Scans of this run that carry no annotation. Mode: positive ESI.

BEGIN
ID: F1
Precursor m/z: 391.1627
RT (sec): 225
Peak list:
84.048; 0.01 | 112.112; 0.01 | 139.917; 0.02 | 140.106; 1.00 | 141.107; 0.08 | 147.014; 0.01 | 152.065; 0.01 | 186.110; 0.02 | 189.029; 0.01 | 289.130; 0.01 |
297.190; 0.01 | 299.984; 0.01 | 331.142; 0.04 | 357.156; 0.01 | 372.987; 0.01 | 373.152; 0.17 | 374.162; 0.02 | 391.162; 0.75
END

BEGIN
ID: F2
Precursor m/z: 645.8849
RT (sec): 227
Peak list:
87.041; 0.10 | 89.058; 0.79 | 124.082; 0.12 | 133.085; 0.44 | 140.103; 0.11 | 177.111; 0.33 | 178.116; 0.11 | 221.137; 0.13 | 243.155; 0.11 | 265.166; 0.14 |
295.680; 0.10 | 634.903; 0.16 | 635.415; 0.20 | 637.366; 0.32 | 637.873; 0.21 | 643.414; 0.25 | 643.915; 0.33 | 645.885; 1.00
END

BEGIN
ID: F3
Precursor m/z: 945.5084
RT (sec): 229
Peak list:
141.017; 0.36 | 159.028; 0.19 | 161.131; 0.18 | 177.165; 0.18 | 189.166; 0.27 | 199.147; 0.15 | 215.181; 0.31 | 273.219; 0.18 | 339.091; 0.14 | 381.315; 0.14 |
421.343; 0.74 | 422.346; 0.33 | 439.354; 0.88 | 440.357; 0.27 | 457.367; 0.29 | 589.409; 0.17 | 942.036; 0.14 | 945.511; 1.00
END

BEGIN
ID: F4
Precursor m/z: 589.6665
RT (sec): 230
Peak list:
87.043; 0.19 | 89.059; 1.00 | 131.068; 0.10 | 133.085; 0.98 | 177.112; 0.38 | 217.102; 0.10 | 349.183; 0.09 | 375.202; 0.09 | 393.210; 0.11 | 437.233; 0.24 |
463.252; 0.08 | 481.257; 0.18 | 525.292; 0.25 | 569.320; 0.17 | 583.000; 0.09 | 584.004; 0.16 | 584.350; 0.13 | 589.659; 0.30
END

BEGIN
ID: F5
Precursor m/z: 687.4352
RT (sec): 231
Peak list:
87.042; 0.20 | 133.084; 0.82 | 146.092; 0.15 | 155.103; 0.14 | 166.089; 0.17 | 177.108; 0.44 | 199.127; 0.15 | 232.130; 0.34 | 413.435; 0.14 | 485.319; 0.30 |
624.200; 0.14 | 624.669; 0.13 | 640.998; 0.21 | 678.926; 0.84 | 679.424; 0.17 | 681.901; 0.18 | 685.857; 0.21 | 687.439; 1.00
END

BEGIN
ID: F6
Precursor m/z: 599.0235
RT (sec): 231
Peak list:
87.041; 0.15 | 89.059; 0.91 | 113.058; 0.06 | 131.071; 0.06 | 133.085; 1.00 | 134.089; 0.06 | 175.095; 0.07 | 177.111; 0.39 | 219.125; 0.08 | 221.137; 0.10 |
309.186; 0.06 | 327.204; 0.08 | 331.176; 0.07 | 371.221; 0.12 | 415.240; 0.08 | 569.310; 0.09 | 597.005; 0.06 | 597.344; 0.10
END

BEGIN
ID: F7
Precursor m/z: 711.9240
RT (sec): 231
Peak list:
89.058; 0.40 | 107.073; 0.08 | 124.112; 0.16 | 133.080; 0.20 | 177.112; 0.26 | 189.044; 0.12 | 193.049; 0.23 | 276.160; 0.08 | 317.714; 0.09 | 439.235; 0.08 |
455.165; 0.09 | 551.344; 0.09 | 701.439; 0.26 | 701.942; 0.09 | 702.430; 0.10 | 709.441; 0.18 | 709.956; 0.33 | 711.925; 1.00
END

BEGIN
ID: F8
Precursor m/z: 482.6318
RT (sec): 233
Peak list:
87.042; 0.24 | 89.059; 0.76 | 124.081; 0.49 | 133.085; 1.00 | 144.078; 0.25 | 145.078; 0.13 | 146.093; 0.18 | 155.098; 0.25 | 164.103; 0.14 | 166.087; 0.28 |
177.111; 0.59 | 188.102; 0.25 | 199.125; 0.28 | 207.051; 0.12 | 210.118; 0.20 | 221.137; 0.43 | 232.131; 0.19 | 287.171; 0.13
END

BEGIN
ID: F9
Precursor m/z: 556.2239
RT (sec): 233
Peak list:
124.111; 0.48 | 167.072; 0.16 | 168.080; 0.35 | 169.132; 0.26 | 209.111; 0.16 | 210.128; 0.43 | 211.132; 0.20 | 241.169; 0.84 | 313.170; 0.16 | 326.223; 0.35 |
360.184; 0.18 | 375.165; 0.45 | 376.173; 0.19 | 377.166; 0.19 | 404.209; 0.25 | 492.224; 0.48 | 493.223; 0.19 | 556.226; 1.00
END

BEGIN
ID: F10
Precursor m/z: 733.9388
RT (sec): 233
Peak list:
87.045; 0.12 | 89.059; 0.86 | 133.086; 0.37 | 144.076; 0.36 | 149.024; 0.14 | 166.092; 0.14 | 177.113; 0.46 | 199.095; 0.13 | 254.146; 0.19 | 265.162; 0.15 |
296.199; 0.11 | 373.160; 0.11 | 722.970; 0.11 | 723.448; 0.15 | 725.432; 0.13 | 731.457; 0.51 | 731.954; 0.50 | 733.940; 1.00
END

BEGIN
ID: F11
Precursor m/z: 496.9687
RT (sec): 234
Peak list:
87.043; 0.29 | 89.058; 0.90 | 90.061; 0.11 | 111.073; 0.12 | 124.080; 0.22 | 133.084; 1.00 | 134.088; 0.13 | 144.078; 0.16 | 146.094; 0.47 | 155.098; 0.13 |
166.089; 0.43 | 177.113; 0.72 | 188.102; 0.33 | 190.122; 0.14 | 210.112; 0.18 | 221.140; 0.40 | 243.145; 0.11 | 476.244; 0.10
END

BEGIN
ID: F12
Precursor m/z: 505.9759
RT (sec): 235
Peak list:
80.054; 0.25 | 87.043; 0.11 | 89.059; 0.99 | 90.061; 0.12 | 102.067; 0.22 | 117.092; 0.09 | 124.081; 0.26 | 131.069; 0.09 | 133.085; 1.00 | 134.087; 0.13 |
146.092; 0.33 | 155.100; 0.45 | 166.090; 0.22 | 177.111; 0.87 | 199.124; 0.26 | 210.118; 0.13 | 221.138; 0.48 | 243.151; 0.09
END

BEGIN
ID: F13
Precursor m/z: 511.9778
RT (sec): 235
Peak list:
80.055; 0.20 | 87.041; 0.15 | 89.059; 0.55 | 90.062; 0.14 | 102.066; 0.16 | 124.080; 0.30 | 133.085; 1.00 | 146.093; 0.23 | 155.099; 0.39 | 166.089; 0.32 |
168.108; 0.17 | 177.109; 0.53 | 188.105; 0.21 | 199.127; 0.21 | 210.114; 0.19 | 221.138; 0.43 | 243.150; 0.13 | 254.142; 0.14
END

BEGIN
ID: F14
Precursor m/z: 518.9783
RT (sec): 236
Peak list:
87.043; 0.15 | 89.058; 0.69 | 90.060; 0.21 | 111.072; 0.11 | 133.085; 1.00 | 134.091; 0.14 | 144.078; 0.18 | 155.099; 0.13 | 166.089; 0.50 | 177.109; 0.73 |
188.104; 0.24 | 210.116; 0.24 | 221.140; 0.45 | 240.113; 0.13 | 243.150; 0.19 | 250.800; 0.12 | 256.166; 0.13 | 265.162; 0.18
END

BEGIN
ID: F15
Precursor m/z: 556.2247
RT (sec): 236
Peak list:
87.046; 0.09 | 168.080; 0.36 | 169.081; 0.10 | 198.125; 0.12 | 210.129; 0.22 | 241.168; 0.82 | 242.172; 0.15 | 287.153; 0.15 | 326.221; 0.11 | 375.169; 0.21 |
376.173; 0.16 | 404.210; 0.12 | 492.227; 0.65 | 493.228; 0.17 | 494.225; 0.26 | 553.384; 0.11 | 554.252; 0.10 | 556.221; 1.00
END

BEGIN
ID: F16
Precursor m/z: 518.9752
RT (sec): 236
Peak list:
80.053; 0.17 | 87.041; 0.09 | 89.059; 0.74 | 102.067; 0.26 | 124.079; 0.21 | 133.085; 1.00 | 146.091; 0.19 | 155.100; 0.21 | 177.112; 0.57 | 188.104; 0.11 |
199.125; 0.21 | 210.116; 0.13 | 212.136; 0.10 | 219.123; 0.14 | 221.141; 0.20 | 243.156; 0.16 | 254.142; 0.11 | 276.156; 0.09
END

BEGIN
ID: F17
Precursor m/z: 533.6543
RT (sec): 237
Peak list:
89.058; 1.00 | 113.059; 0.16 | 117.089; 0.15 | 124.079; 0.15 | 133.085; 0.86 | 144.073; 0.29 | 146.093; 0.35 | 155.109; 0.12 | 166.090; 0.40 | 177.111; 0.53 |
188.107; 0.32 | 199.127; 0.23 | 210.116; 0.30 | 221.136; 0.39 | 232.127; 0.20 | 243.144; 0.17 | 254.145; 0.19 | 265.163; 0.24
END

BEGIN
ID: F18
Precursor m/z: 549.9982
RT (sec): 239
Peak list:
80.054; 0.18 | 89.059; 0.68 | 102.067; 0.17 | 103.035; 0.11 | 111.075; 0.09 | 117.089; 0.10 | 124.080; 0.17 | 131.069; 0.09 | 133.085; 1.00 | 146.090; 0.10 |
155.099; 0.22 | 177.111; 0.53 | 188.104; 0.16 | 199.124; 0.14 | 210.114; 0.13 | 221.138; 0.22 | 243.157; 0.08 | 547.282; 0.08
END

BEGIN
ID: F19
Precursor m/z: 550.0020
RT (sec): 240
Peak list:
80.054; 0.33 | 87.042; 0.16 | 89.059; 0.93 | 102.068; 0.56 | 124.080; 0.16 | 133.085; 1.00 | 146.092; 0.12 | 155.099; 0.33 | 166.091; 0.10 | 168.107; 0.11 |
177.111; 0.75 | 178.122; 0.11 | 199.124; 0.16 | 221.136; 0.33 | 232.129; 0.16 | 243.150; 0.25 | 265.169; 0.11 | 547.294; 0.17
END

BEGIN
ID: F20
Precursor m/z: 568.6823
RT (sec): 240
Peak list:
88.045; 0.10 | 89.058; 0.95 | 102.067; 0.11 | 117.087; 0.12 | 124.080; 0.23 | 133.084; 1.00 | 144.077; 0.37 | 155.105; 0.13 | 166.089; 0.18 | 177.111; 0.51 |
188.104; 0.14 | 199.131; 0.17 | 200.125; 0.12 | 221.139; 0.41 | 265.166; 0.16 | 279.832; 0.13 | 295.691; 0.18 | 563.006; 0.12
END

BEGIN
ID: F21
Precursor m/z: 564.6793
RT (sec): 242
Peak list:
80.054; 0.11 | 89.059; 1.00 | 102.067; 0.12 | 115.963; 0.13 | 124.081; 0.23 | 133.083; 0.50 | 155.104; 0.26 | 157.080; 0.12 | 166.092; 0.13 | 177.112; 0.36 |
185.014; 0.10 | 199.122; 0.16 | 221.136; 0.50 | 232.124; 0.15 | 243.148; 0.13 | 254.145; 0.27 | 304.169; 0.10 | 342.675; 0.10
END

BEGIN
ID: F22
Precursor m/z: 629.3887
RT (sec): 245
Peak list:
87.042; 0.27 | 89.061; 0.54 | 102.067; 0.30 | 131.067; 0.23 | 133.087; 1.00 | 144.079; 0.18 | 166.090; 0.17 | 177.110; 0.47 | 188.110; 0.17 | 199.131; 0.16 |
221.134; 0.16 | 232.127; 0.12 | 243.151; 0.41 | 265.159; 0.16 | 266.019; 0.12 | 268.797; 0.13 | 302.171; 0.13 | 421.160; 0.21
END

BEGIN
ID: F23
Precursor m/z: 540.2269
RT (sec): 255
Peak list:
110.951; 0.11 | 124.113; 0.34 | 168.080; 0.30 | 200.141; 0.18 | 210.127; 0.34 | 238.118; 0.18 | 241.169; 0.43 | 243.155; 0.20 | 335.107; 0.11 | 423.168; 0.11 |
425.161; 0.14 | 444.019; 0.13 | 461.191; 0.17 | 497.373; 0.11 | 538.223; 0.15 | 538.308; 0.15 | 538.560; 0.11 | 540.229; 1.00
END

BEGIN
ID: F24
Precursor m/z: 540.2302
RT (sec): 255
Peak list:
124.085; 0.08 | 168.082; 0.09 | 180.079; 0.05 | 200.144; 0.09 | 210.126; 0.08 | 211.149; 0.05 | 217.153; 0.06 | 235.802; 0.05 | 241.166; 0.09 | 327.126; 0.05 |
375.179; 0.06 | 423.169; 0.33 | 424.182; 0.13 | 425.166; 0.13 | 434.256; 0.05 | 482.192; 0.05 | 537.214; 0.06 | 540.231; 1.00
END

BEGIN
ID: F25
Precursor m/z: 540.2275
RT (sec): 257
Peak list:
126.106; 0.07 | 167.071; 0.10 | 168.081; 0.06 | 194.063; 0.07 | 198.127; 0.07 | 210.127; 0.07 | 238.125; 0.09 | 239.134; 0.09 | 241.169; 0.12 | 309.271; 0.07 |
319.239; 0.08 | 352.135; 0.10 | 423.176; 0.22 | 424.163; 0.09 | 425.177; 0.06 | 484.297; 0.07 | 538.212; 0.08 | 540.231; 1.00
END

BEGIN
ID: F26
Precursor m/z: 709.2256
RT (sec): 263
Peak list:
80.055; 0.17 | 227.061; 0.12 | 337.108; 0.27 | 338.115; 0.18 | 364.133; 0.21 | 375.171; 0.16 | 394.164; 1.00 | 437.252; 0.12 | 480.217; 0.12 | 491.714; 0.13 |
549.745; 0.12 | 631.228; 0.12 | 635.263; 0.12 | 645.221; 0.37 | 646.224; 0.23 | 647.209; 0.26 | 651.222; 0.12 | 709.221; 0.16
END

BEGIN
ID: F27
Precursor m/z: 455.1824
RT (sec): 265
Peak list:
103.977; 0.10 | 122.106; 0.10 | 126.127; 1.00 | 131.091; 0.11 | 134.085; 0.09 | 136.104; 0.09 | 154.082; 0.08 | 162.114; 0.08 | 191.179; 0.08 | 192.843; 0.09 |
200.936; 0.08 | 268.045; 0.13 | 327.786; 0.12 | 446.216; 0.09 | 452.315; 0.11 | 453.171; 0.12 | 453.211; 0.09 | 453.312; 0.17
END

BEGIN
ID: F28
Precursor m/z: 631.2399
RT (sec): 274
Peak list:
146.092; 0.08 | 159.115; 0.06 | 174.136; 0.05 | 188.095; 0.07 | 189.032; 0.07 | 241.094; 0.09 | 242.100; 0.06 | 273.131; 0.09 | 281.135; 0.06 | 345.145; 1.00 |
346.155; 0.10 | 381.315; 0.15 | 399.320; 0.12 | 417.344; 0.09 | 575.354; 0.10 | 593.366; 0.12 | 629.170; 0.05 | 631.238; 0.23
END

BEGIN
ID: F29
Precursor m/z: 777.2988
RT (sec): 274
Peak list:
133.084; 0.07 | 134.086; 0.06 | 144.074; 0.06 | 193.051; 0.08 | 237.035; 0.08 | 273.094; 0.07 | 295.696; 0.06 | 300.144; 0.06 | 341.071; 0.09 | 345.173; 0.08 |
386.095; 0.14 | 429.108; 0.08 | 430.197; 0.07 | 611.262; 0.09 | 617.027; 0.06 | 621.208; 0.06 | 732.676; 0.08 | 777.298; 1.00
END

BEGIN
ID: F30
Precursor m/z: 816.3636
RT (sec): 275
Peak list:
160.074; 0.17 | 183.119; 0.18 | 199.152; 0.25 | 241.109; 0.19 | 353.158; 0.18 | 385.086; 1.00 | 386.102; 0.39 | 429.100; 0.31 | 589.794; 0.20 | 600.141; 0.18 |
687.905; 0.19 | 726.487; 0.19 | 748.710; 0.21 | 773.048; 0.18 | 783.966; 0.35 | 792.249; 0.25 | 799.348; 0.32 | 816.359; 0.65
END

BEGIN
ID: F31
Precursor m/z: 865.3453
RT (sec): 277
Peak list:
183.985; 0.08 | 189.035; 0.11 | 211.155; 0.07 | 215.034; 0.07 | 281.091; 0.08 | 298.998; 0.07 | 327.246; 0.09 | 353.109; 0.07 | 430.128; 0.09 | 474.156; 0.07 |
485.260; 0.08 | 602.276; 0.07 | 609.123; 0.08 | 794.796; 0.08 | 832.634; 0.07 | 861.387; 0.08 | 862.410; 0.08 | 865.344; 1.00
END

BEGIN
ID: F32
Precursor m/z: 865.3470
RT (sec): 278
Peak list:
193.052; 0.30 | 237.074; 0.15 | 254.148; 0.10 | 282.057; 0.13 | 368.222; 0.11 | 398.302; 0.12 | 411.175; 0.10 | 413.208; 0.10 | 461.340; 0.12 | 567.203; 0.11 |
576.218; 0.11 | 705.681; 0.13 | 720.282; 0.11 | 733.079; 0.13 | 844.401; 0.14 | 863.149; 0.11 | 863.340; 0.10 | 865.341; 1.00
END

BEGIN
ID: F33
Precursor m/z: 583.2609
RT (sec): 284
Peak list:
133.084; 0.09 | 142.941; 0.07 | 206.154; 0.10 | 209.106; 0.07 | 211.068; 0.07 | 243.149; 0.07 | 257.100; 0.06 | 297.123; 0.58 | 298.118; 0.07 | 299.141; 0.16 |
357.274; 0.14 | 403.181; 0.08 | 435.185; 0.10 | 450.205; 0.07 | 462.173; 0.13 | 566.239; 0.09 | 581.223; 0.09 | 583.255; 1.00
END

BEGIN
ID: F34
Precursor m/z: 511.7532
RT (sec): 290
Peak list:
81.069; 0.05 | 85.026; 0.06 | 135.112; 0.06 | 137.131; 0.04 | 182.996; 0.05 | 219.017; 0.06 | 279.043; 0.06 | 280.062; 0.06 | 335.023; 0.12 | 425.095; 0.05 |
481.086; 0.07 | 491.236; 0.10 | 500.249; 1.00 | 500.750; 0.47 | 501.248; 0.09 | 501.751; 0.06 | 502.262; 0.07 | 502.741; 0.06
END

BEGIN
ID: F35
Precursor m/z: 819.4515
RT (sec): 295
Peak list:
185.042; 0.03 | 203.049; 0.04 | 215.127; 0.02 | 269.061; 0.07 | 299.071; 0.06 | 343.064; 0.03 | 361.076; 0.28 | 362.088; 0.02 | 365.197; 0.02 | 503.311; 0.02 |
589.292; 0.02 | 657.418; 0.02 | 673.317; 0.02 | 816.440; 0.04 | 816.506; 0.04 | 816.943; 0.02 | 817.484; 0.03 | 819.455; 1.00
END

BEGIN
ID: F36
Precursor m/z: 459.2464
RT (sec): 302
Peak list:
162.111; 1.00 | 175.147; 0.09 | 187.142; 0.12 | 258.994; 0.12 | 259.999; 0.08 | 303.079; 0.09 | 355.126; 0.18 | 373.140; 0.27 | 385.228; 0.12 | 391.149; 0.40 |
392.155; 0.17 | 400.180; 0.09 | 401.173; 0.09 | 409.154; 0.14 | 414.162; 0.41 | 415.158; 0.12 | 457.157; 0.09 | 459.250; 0.30
END

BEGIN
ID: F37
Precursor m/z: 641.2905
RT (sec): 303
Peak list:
80.054; 0.09 | 152.061; 0.08 | 193.049; 0.07 | 221.148; 0.07 | 223.139; 0.08 | 256.979; 0.08 | 339.283; 0.07 | 343.130; 1.00 | 344.131; 0.11 | 345.132; 0.09 |
361.144; 0.13 | 393.212; 0.09 | 404.154; 0.11 | 412.666; 0.08 | 433.440; 0.07 | 499.397; 0.07 | 600.753; 0.07 | 639.284; 0.07
END

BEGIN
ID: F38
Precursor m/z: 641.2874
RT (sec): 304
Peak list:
133.083; 0.10 | 173.086; 0.08 | 217.149; 0.07 | 226.061; 0.09 | 331.165; 0.07 | 343.130; 1.00 | 343.237; 0.07 | 344.129; 0.12 | 350.212; 0.09 | 393.198; 0.07 |
437.693; 0.07 | 463.222; 0.08 | 483.014; 0.07 | 483.765; 0.08 | 555.268; 0.07 | 563.331; 0.07 | 569.314; 0.07 | 581.242; 0.11
END

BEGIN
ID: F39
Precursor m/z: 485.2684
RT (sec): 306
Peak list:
81.033; 0.05 | 103.044; 0.05 | 159.110; 0.04 | 162.111; 1.00 | 194.186; 0.04 | 207.174; 0.04 | 219.141; 0.04 | 323.077; 0.05 | 331.036; 0.05 | 410.275; 0.04 |
422.217; 0.04 | 424.234; 0.05 | 426.193; 0.06 | 460.284; 0.04 | 482.207; 0.04 | 483.198; 0.06 | 483.251; 0.05 | 485.271; 0.32
END

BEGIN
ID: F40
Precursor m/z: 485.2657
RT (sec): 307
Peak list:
95.091; 0.06 | 103.041; 0.06 | 147.072; 0.06 | 162.112; 1.00 | 163.111; 0.14 | 184.133; 0.06 | 219.133; 0.06 | 220.139; 0.05 | 228.066; 0.06 | 284.062; 0.06 |
324.158; 0.08 | 413.305; 0.06 | 426.189; 0.11 | 427.204; 0.07 | 453.160; 0.08 | 457.160; 0.05 | 482.346; 0.07 | 485.265; 0.44
END

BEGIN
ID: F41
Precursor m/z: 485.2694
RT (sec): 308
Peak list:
85.028; 0.05 | 124.114; 0.05 | 128.090; 0.07 | 135.115; 0.05 | 159.115; 0.04 | 162.111; 1.00 | 163.112; 0.15 | 171.118; 0.05 | 302.184; 0.04 | 319.178; 0.05 |
324.155; 0.05 | 422.179; 0.04 | 426.192; 0.18 | 434.257; 0.05 | 475.272; 0.05 | 481.144; 0.05 | 481.220; 0.06 | 485.265; 0.20
END

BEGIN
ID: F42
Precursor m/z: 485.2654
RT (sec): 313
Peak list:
149.130; 0.06 | 162.111; 1.00 | 163.117; 0.16 | 172.012; 0.06 | 201.929; 0.06 | 203.114; 0.07 | 223.139; 0.08 | 247.172; 0.07 | 342.184; 0.06 | 345.077; 0.09 |
368.244; 0.06 | 392.163; 0.07 | 423.234; 0.06 | 426.187; 0.27 | 473.089; 0.07 | 483.230; 0.09 | 483.255; 0.09 | 485.265; 0.41
END

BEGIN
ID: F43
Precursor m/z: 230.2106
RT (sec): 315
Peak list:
96.090; 0.04 | 133.062; 0.03 | 158.194; 0.05 | 169.157; 0.04 | 184.198; 0.03 | 186.189; 0.04 | 186.968; 0.04 | 189.042; 0.05 | 202.217; 0.40 | 203.196; 0.06 |
203.223; 0.04 | 205.098; 0.03 | 212.198; 0.19 | 212.237; 0.07 | 213.208; 0.09 | 230.209; 1.00
END

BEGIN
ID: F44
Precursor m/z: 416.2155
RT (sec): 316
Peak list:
91.057; 0.01 | 107.084; 0.02 | 111.043; 0.02 | 119.084; 1.00 | 120.088; 0.13 | 133.066; 0.02 | 135.079; 0.16 | 136.109; 0.01 | 147.066; 0.03 | 201.097; 0.02 |
221.148; 0.02 | 266.883; 0.01 | 281.141; 0.04 | 282.142; 0.02 | 357.147; 0.02 | 391.143; 0.09 | 409.154; 0.02 | 416.213; 0.06
END

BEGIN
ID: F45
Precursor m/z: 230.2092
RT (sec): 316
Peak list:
107.057; 0.05 | 127.104; 0.08 | 132.047; 0.05 | 184.204; 0.04 | 186.188; 0.07 | 202.220; 0.36 | 212.204; 0.21 | 227.140; 0.06 | 228.013; 0.05 | 230.212; 1.00
END

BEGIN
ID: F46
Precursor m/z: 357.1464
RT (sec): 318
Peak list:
98.970; 0.04 | 101.068; 0.05 | 110.109; 0.05 | 118.070; 0.05 | 121.104; 0.05 | 131.046; 0.06 | 133.098; 0.05 | 161.059; 0.04 | 171.086; 0.05 | 193.106; 0.05 |
200.043; 0.05 | 254.143; 0.05 | 296.185; 0.05 | 332.195; 0.13 | 333.197; 0.04 | 337.173; 0.06 | 355.217; 0.04 | 357.148; 1.00
END

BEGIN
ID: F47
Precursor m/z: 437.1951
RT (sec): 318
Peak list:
177.108; 0.08 | 239.134; 0.08 | 258.991; 0.10 | 279.124; 0.08 | 357.131; 0.09 | 357.152; 0.11 | 370.142; 0.08 | 374.143; 0.08 | 375.213; 0.08 | 391.143; 0.21 |
406.167; 0.09 | 409.146; 0.09 | 413.130; 0.14 | 414.150; 0.08 | 423.179; 0.12 | 430.135; 0.10 | 432.174; 0.09 | 437.197; 1.00
END

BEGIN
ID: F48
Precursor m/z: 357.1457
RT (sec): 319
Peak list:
85.032; 0.11 | 146.044; 0.07 | 163.982; 0.07 | 203.078; 0.07 | 211.052; 0.06 | 230.124; 0.07 | 259.173; 0.06 | 262.099; 0.06 | 292.242; 0.08 | 295.192; 0.07 |
297.205; 0.22 | 331.195; 0.07 | 332.192; 0.07 | 339.251; 0.07 | 339.348; 0.11 | 342.194; 0.08 | 355.243; 0.11 | 357.148; 1.00
END

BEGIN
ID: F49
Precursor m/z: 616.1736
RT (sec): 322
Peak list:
244.924; 0.12 | 245.939; 0.25 | 247.934; 0.20 | 248.979; 0.17 | 267.939; 0.20 | 270.920; 0.14 | 286.939; 0.13 | 309.948; 0.16 | 331.957; 0.17 | 351.960; 0.21 |
393.974; 0.19 | 455.985; 0.17 | 477.983; 0.26 | 498.148; 0.20 | 540.006; 0.17 | 557.167; 0.64 | 558.165; 0.38 | 616.175; 1.00
END

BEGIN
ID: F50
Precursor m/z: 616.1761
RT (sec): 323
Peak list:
186.957; 0.12 | 212.913; 0.14 | 229.918; 0.15 | 241.945; 0.13 | 244.924; 0.13 | 245.934; 0.20 | 246.921; 0.19 | 267.939; 0.16 | 297.265; 0.17 | 309.952; 0.15 |
331.951; 0.15 | 393.972; 0.18 | 477.993; 0.15 | 497.145; 0.22 | 498.143; 0.29 | 539.994; 0.18 | 557.173; 0.32 | 616.177; 1.00
END

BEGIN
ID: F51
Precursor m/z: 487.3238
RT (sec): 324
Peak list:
101.069; 0.08 | 107.084; 0.12 | 128.060; 0.08 | 148.999; 0.08 | 162.112; 0.13 | 188.153; 0.09 | 233.190; 0.08 | 248.210; 0.09 | 291.169; 0.10 | 336.196; 0.08 |
353.220; 0.12 | 413.249; 0.15 | 421.137; 0.14 | 442.070; 0.13 | 444.135; 0.10 | 484.267; 0.09 | 485.271; 0.09 | 487.322; 1.00
END

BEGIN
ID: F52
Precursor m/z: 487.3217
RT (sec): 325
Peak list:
107.049; 0.07 | 145.098; 0.11 | 159.027; 0.08 | 162.111; 0.14 | 173.140; 0.08 | 175.148; 0.11 | 227.201; 0.08 | 229.155; 0.07 | 233.189; 0.07 | 249.185; 0.07 |
253.147; 0.08 | 258.995; 0.07 | 312.902; 0.07 | 421.132; 0.13 | 426.144; 0.07 | 444.154; 0.07 | 461.129; 0.07 | 487.322; 1.00
END

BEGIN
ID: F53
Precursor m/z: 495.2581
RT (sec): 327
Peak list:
133.100; 0.21 | 134.102; 0.10 | 175.147; 0.37 | 199.054; 0.09 | 255.171; 0.09 | 271.164; 0.11 | 273.148; 0.12 | 303.148; 0.09 | 315.192; 0.12 | 405.161; 0.21 |
415.232; 0.12 | 426.207; 0.09 | 434.230; 0.14 | 435.233; 0.29 | 437.214; 0.09 | 441.337; 0.09 | 452.311; 0.11 | 495.260; 1.00
END

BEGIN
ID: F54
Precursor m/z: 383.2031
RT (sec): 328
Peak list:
95.085; 0.10 | 97.100; 0.08 | 121.098; 0.09 | 125.100; 0.09 | 126.096; 0.07 | 137.101; 0.11 | 161.130; 0.10 | 177.090; 0.09 | 187.149; 0.09 | 207.096; 0.07 |
217.197; 0.06 | 242.936; 0.05 | 289.254; 0.07 | 323.183; 0.15 | 359.122; 0.09 | 368.695; 0.08 | 381.242; 0.18 | 383.200; 1.00
END

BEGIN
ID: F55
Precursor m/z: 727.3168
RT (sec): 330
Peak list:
133.102; 0.13 | 183.117; 0.20 | 195.115; 0.09 | 225.162; 0.38 | 285.186; 0.18 | 371.152; 0.10 | 372.164; 0.13 | 427.191; 0.09 | 487.232; 0.09 | 607.262; 0.14 |
665.314; 0.10 | 667.290; 0.18 | 668.292; 0.11 | 700.088; 0.09 | 703.317; 0.15 | 725.330; 0.34 | 725.379; 0.13 | 727.317; 1.00
END

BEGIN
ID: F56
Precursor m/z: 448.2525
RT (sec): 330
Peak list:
116.070; 0.14 | 119.082; 0.14 | 121.102; 0.13 | 122.023; 0.15 | 129.069; 0.19 | 131.083; 0.13 | 132.012; 0.19 | 263.107; 0.13 | 277.003; 0.13 | 311.258; 0.25 |
402.163; 0.13 | 405.172; 0.20 | 419.183; 0.21 | 426.143; 0.22 | 437.196; 0.23 | 444.154; 0.29 | 446.177; 0.13 | 448.253; 1.00
END

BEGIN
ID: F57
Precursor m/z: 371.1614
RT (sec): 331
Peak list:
121.097; 0.07 | 132.054; 0.05 | 133.096; 0.05 | 147.040; 0.06 | 149.053; 0.08 | 172.060; 0.05 | 173.017; 0.05 | 173.065; 0.06 | 192.005; 0.07 | 197.056; 0.07 |
268.275; 0.06 | 277.189; 0.08 | 310.094; 0.06 | 326.160; 0.05 | 328.204; 0.07 | 347.204; 0.05 | 369.287; 0.10 | 371.163; 1.00
END

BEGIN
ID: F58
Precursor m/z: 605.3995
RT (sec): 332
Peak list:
120.088; 0.06 | 136.072; 0.06 | 165.089; 1.00 | 166.093; 0.12 | 173.129; 0.06 | 179.072; 0.06 | 188.100; 0.06 | 193.128; 0.07 | 199.138; 0.06 | 297.181; 0.08 |
305.213; 0.09 | 353.709; 0.08 | 411.366; 0.10 | 421.232; 0.06 | 429.362; 0.08 | 475.204; 0.06 | 569.030; 0.06 | 605.396; 0.09
END

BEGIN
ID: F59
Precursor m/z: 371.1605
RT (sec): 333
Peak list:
81.068; 0.11 | 130.084; 0.21 | 133.098; 0.12 | 136.082; 0.10 | 137.098; 0.13 | 195.094; 0.09 | 195.138; 0.09 | 202.136; 0.09 | 209.055; 0.12 | 227.119; 0.13 |
268.241; 0.09 | 310.183; 0.10 | 327.196; 0.11 | 328.203; 0.23 | 346.212; 0.28 | 347.202; 0.09 | 369.203; 0.10 | 371.161; 1.00
END

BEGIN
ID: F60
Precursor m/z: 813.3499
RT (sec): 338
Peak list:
145.016; 0.05 | 157.103; 0.05 | 180.099; 0.06 | 181.106; 0.07 | 221.123; 0.07 | 291.217; 0.06 | 392.232; 0.06 | 513.252; 0.06 | 561.328; 0.05 | 693.305; 0.09 |
747.301; 0.07 | 752.359; 0.05 | 753.323; 0.21 | 781.893; 0.05 | 793.407; 0.08 | 811.372; 0.29 | 811.440; 0.08 | 813.357; 1.00
END

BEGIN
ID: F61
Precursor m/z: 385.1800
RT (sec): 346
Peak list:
109.061; 0.06 | 131.067; 0.08 | 133.083; 0.12 | 149.021; 0.07 | 171.011; 0.10 | 177.164; 0.06 | 190.992; 0.08 | 191.021; 0.08 | 205.151; 0.10 | 342.218; 0.14 |
361.223; 0.07 | 365.307; 0.06 | 370.996; 0.07 | 372.320; 0.06 | 383.219; 0.06 | 383.283; 0.10 | 385.176; 1.00
END

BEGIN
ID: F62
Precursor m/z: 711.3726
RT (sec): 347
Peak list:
149.094; 0.07 | 175.096; 0.16 | 177.112; 0.13 | 241.794; 0.11 | 250.801; 0.10 | 352.214; 0.09 | 361.725; 0.08 | 371.069; 0.10 | 371.162; 1.00 | 372.154; 0.16 |
385.180; 0.56 | 386.186; 0.11 | 389.192; 0.12 | 403.183; 0.15 | 411.751; 0.09 | 650.342; 0.09 | 669.382; 0.10 | 708.348; 0.11
END

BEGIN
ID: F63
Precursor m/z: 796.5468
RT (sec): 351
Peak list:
84.059; 0.08 | 133.084; 0.05 | 134.085; 0.05 | 190.112; 0.06 | 199.090; 0.05 | 263.145; 0.06 | 385.182; 0.07 | 402.219; 0.06 | 441.265; 0.05 | 472.814; 0.07 |
482.300; 0.06 | 525.299; 0.06 | 555.510; 0.07 | 625.310; 0.05 | 738.360; 0.09 | 749.472; 0.07 | 794.494; 0.06 | 796.553; 1.00
END

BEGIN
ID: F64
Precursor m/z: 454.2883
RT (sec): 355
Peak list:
128.033; 0.10 | 133.087; 0.10 | 177.114; 0.14 | 216.061; 0.08 | 236.058; 0.07 | 282.255; 0.08 | 313.273; 1.00 | 314.276; 0.13 | 366.262; 0.12 | 371.161; 0.09 |
374.219; 0.08 | 393.242; 0.10 | 394.246; 0.08 | 435.289; 0.10 | 436.285; 0.10 | 437.277; 0.10 | 451.264; 0.08 | 454.292; 0.74
END

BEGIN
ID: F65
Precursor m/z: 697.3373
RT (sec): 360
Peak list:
102.071; 0.07 | 107.083; 0.11 | 122.103; 0.09 | 149.129; 0.07 | 220.118; 0.07 | 282.281; 0.09 | 335.142; 0.10 | 355.213; 0.07 | 363.210; 0.09 | 455.273; 0.08 |
466.947; 0.08 | 517.273; 0.08 | 520.240; 0.09 | 577.304; 0.10 | 637.330; 0.15 | 692.639; 0.08 | 695.360; 0.55 | 697.347; 1.00
END

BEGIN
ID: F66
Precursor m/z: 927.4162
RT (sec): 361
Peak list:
113.058; 0.09 | 184.121; 0.18 | 185.133; 0.14 | 199.149; 0.21 | 365.253; 0.11 | 366.246; 0.14 | 367.257; 0.11 | 429.184; 0.10 | 505.304; 0.10 | 566.336; 0.12 |
627.312; 0.12 | 655.384; 0.11 | 687.323; 0.13 | 750.587; 0.11 | 867.411; 0.24 | 868.399; 0.12 | 925.442; 0.94 | 927.416; 1.00
END

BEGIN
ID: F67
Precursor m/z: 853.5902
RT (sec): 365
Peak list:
90.053; 0.09 | 124.118; 0.08 | 161.132; 0.10 | 243.129; 0.11 | 271.150; 0.09 | 629.322; 0.09 | 720.360; 0.10 | 741.440; 0.10 | 754.488; 0.09 | 793.362; 0.21 |
795.437; 0.09 | 798.389; 0.09 | 820.829; 0.11 | 849.994; 0.09 | 851.422; 0.09 | 851.462; 0.11 | 851.765; 0.11 | 853.592; 1.00
END

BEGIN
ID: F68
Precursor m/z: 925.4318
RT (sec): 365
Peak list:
128.096; 0.45 | 136.123; 0.36 | 159.117; 0.35 | 166.093; 0.37 | 251.169; 0.35 | 278.098; 0.38 | 385.174; 0.51 | 507.271; 0.36 | 536.328; 0.39 | 623.340; 0.36 |
624.465; 0.36 | 747.365; 0.60 | 805.423; 0.38 | 827.548; 0.48 | 865.432; 0.65 | 866.416; 0.67 | 867.398; 0.49 | 922.014; 1.00
END

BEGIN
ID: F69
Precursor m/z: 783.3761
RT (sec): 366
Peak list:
133.084; 0.13 | 166.085; 0.14 | 421.268; 0.11 | 475.772; 0.13 | 485.322; 0.12 | 543.296; 0.11 | 583.959; 0.12 | 601.292; 0.13 | 601.347; 0.11 | 603.322; 0.12 |
663.315; 0.14 | 721.375; 0.18 | 722.372; 0.11 | 723.358; 0.27 | 776.648; 0.14 | 781.407; 0.90 | 781.487; 0.11 | 783.378; 1.00
END

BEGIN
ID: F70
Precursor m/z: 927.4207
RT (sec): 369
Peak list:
85.104; 0.06 | 177.115; 0.07 | 241.116; 0.06 | 305.223; 0.14 | 306.227; 0.08 | 426.279; 0.07 | 525.252; 0.07 | 747.364; 0.11 | 807.377; 0.06 | 867.395; 0.12 |
868.354; 0.07 | 868.407; 0.07 | 869.409; 0.09 | 923.069; 0.13 | 924.568; 0.07 | 925.431; 0.34 | 925.507; 0.07 | 927.419; 1.00
END

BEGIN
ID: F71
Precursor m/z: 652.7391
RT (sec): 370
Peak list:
80.055; 0.31 | 85.100; 0.23 | 89.058; 0.81 | 117.091; 0.31 | 121.065; 0.46 | 133.085; 1.00 | 177.111; 0.72 | 188.103; 0.29 | 199.129; 0.26 | 210.112; 0.23 |
247.209; 0.34 | 254.151; 0.24 | 291.234; 0.31 | 613.342; 0.22 | 645.074; 0.26 | 645.406; 0.26 | 650.749; 0.42 | 651.082; 0.52
END

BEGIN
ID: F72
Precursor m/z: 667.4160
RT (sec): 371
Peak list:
89.059; 0.44 | 133.084; 0.54 | 144.077; 0.13 | 175.097; 0.13 | 177.113; 0.47 | 188.102; 0.16 | 221.139; 0.13 | 247.207; 0.16 | 265.165; 0.14 | 291.230; 0.13 |
407.199; 0.16 | 451.230; 0.19 | 659.744; 0.14 | 661.738; 0.16 | 662.068; 0.13 | 665.427; 0.47 | 665.759; 0.23 | 667.408; 1.00
END

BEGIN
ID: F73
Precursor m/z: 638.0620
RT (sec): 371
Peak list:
85.101; 0.41 | 89.058; 0.99 | 121.065; 0.25 | 124.081; 0.33 | 127.147; 0.28 | 133.085; 1.00 | 144.077; 0.22 | 165.090; 0.21 | 177.111; 0.48 | 210.117; 0.23 |
232.129; 0.21 | 247.205; 0.35 | 254.142; 0.20 | 291.233; 0.32 | 399.255; 0.21 | 636.078; 0.31 | 636.402; 0.29 | 638.062; 0.73
END

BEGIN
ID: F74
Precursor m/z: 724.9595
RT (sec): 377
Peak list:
87.042; 0.07 | 89.058; 0.22 | 121.063; 0.11 | 127.148; 0.06 | 133.085; 0.36 | 144.075; 0.07 | 177.110; 0.21 | 221.139; 0.11 | 247.205; 0.24 | 291.231; 0.17 |
355.221; 0.06 | 451.225; 0.08 | 714.963; 0.07 | 716.443; 0.13 | 716.953; 0.07 | 722.480; 0.38 | 722.984; 0.25 | 724.960; 1.00
END

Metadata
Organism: Homo sapiens
MS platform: maXis
Study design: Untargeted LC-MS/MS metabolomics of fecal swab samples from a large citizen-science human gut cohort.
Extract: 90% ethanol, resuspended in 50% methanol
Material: feces
Project: AmericanGut3K dataset
